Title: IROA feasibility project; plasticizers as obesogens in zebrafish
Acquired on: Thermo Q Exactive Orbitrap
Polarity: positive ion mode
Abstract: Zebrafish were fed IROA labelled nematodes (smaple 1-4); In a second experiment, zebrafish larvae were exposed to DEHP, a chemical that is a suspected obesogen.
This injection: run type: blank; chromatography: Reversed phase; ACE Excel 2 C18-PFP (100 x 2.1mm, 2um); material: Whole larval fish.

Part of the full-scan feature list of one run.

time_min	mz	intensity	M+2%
15.12	371.182	1.7e5	-
15.12	811.598	1.3e5	-
15.12	366.226	8.6e4	-
15.12	219.065	3.7e4	-
15.12	349.201	2.0e5	-
15.12	85.076	7.1e4	-
15.13	71.085	3.7e4	-
15.15	285.279	3.7e4	-
15.16	84.058	5.0e4	-
15.17	85.076	8.1e4	-
15.18	300.290	1.8e5	-
15.19	97.076	6.5e4	-
15.19	85.076	8.4e4	-
15.20	88.076	1.1e5	-
15.20	143.106	6.8e4	-
15.20	84.058	4.4e4	-
15.20	125.096	2.8e5	-
15.20	443.238	1.4e5	6
15.20	438.284	7.9e4	-
15.20	253.288	4.6e4	-
15.20	403.247	4.5e4	-
15.22	85.076	1.0e5	-
15.22	81.520	4.0e4	-
15.23	221.153	1.2e5	-
15.23	280.264	4.2e4	-
15.24	88.076	1.1e5	-
15.24	85.076	9.7e4	-
15.24	81.521	4.5e4	-
15.26	407.278	3.6e5	5
15.26	429.261	1.9e5	4
15.26	149.023	1.8e5	-
15.26	90.526	1.1e5	-
15.26	424.307	4.9e4	-
15.26	438.379	4.0e4	-
15.27	84.058	4.1e4	-
15.27	90.977	1.0e5	-
15.29	88.076	1.1e5	-
15.29	811.607	1.4e5	-
15.29	80.948	7.4e4	-
15.30	84.058	4.1e4	-
15.32	81.521	3.8e4	-
15.33	97.076	7.2e4	-
15.33	283.262	3.9e4	-
15.33	90.526	1.0e5	-
15.34	85.076	1.1e5	-
15.35	433.991	3.8e4	-
15.35	394.353	5.7e4	-
15.35	338.342	5.2e4	-
15.35	356.353	4.3e4	-
15.35	378.333	3.8e4	-
15.37	84.058	4.2e4	-
15.37	90.526	1.0e5	-
15.38	97.076	6.7e4	-
15.39	81.520	3.7e4	-
15.39	832.577	3.9e4	-
15.41	85.076	1.3e5	-
15.42	90.526	1.0e5	-
15.42	119.086	2.3e5	-
15.44	221.153	2.0e5	-
15.44	88.076	1.1e5	-
15.44	217.159	4.2e4	-
15.45	350.325	7.0e4	39
15.45	228.232	4.3e4	-
15.45	84.058	4.2e4	-
15.45	81.520	3.7e4	-
15.46	85.076	1.6e5	-
15.47	88.076	1.1e5	-
15.48	279.158	1.2e5	-
15.48	167.034	4.3e4	-
15.49	149.023	1.4e5	-
15.49	90.977	1.2e5	-
15.50	407.278	7.3e4	-
15.50	251.047	6.7e4	-
15.50	429.261	6.7e4	-
15.51	84.058	4.3e4	-
15.51	81.520	3.9e4	-
15.56	85.076	9.1e4	-
15.56	433.992	4.1e4	-
15.58	81.045	1.2e5	-
15.58	85.076	1.2e5	-
15.58	289.273	3.9e4	-
15.58	113.071	3.7e4	-
15.58	135.080	8.5e4	-
15.59	371.315	4.8e4	-
15.59	286.309	4.6e4	-
15.60	90.977	1.2e5	-
15.61	311.294	1.1e5	-
15.62	411.211	3.6e4	-
15.62	925.269	4.4e4	-
15.64	90.526	8.8e4	-
15.65	85.076	1.0e5	-
15.66	924.270	4.8e4	-
15.67	88.076	1.2e5	-
15.67	297.081	4.0e4	-
15.67	559.132	2.8e5	36
15.67	190.071	5.5e4	-
15.67	149.044	4.3e4	-
15.68	223.063	1.7e5	-
15.68	519.140	1.5e5	34
15.68	537.147	8.1e4	33
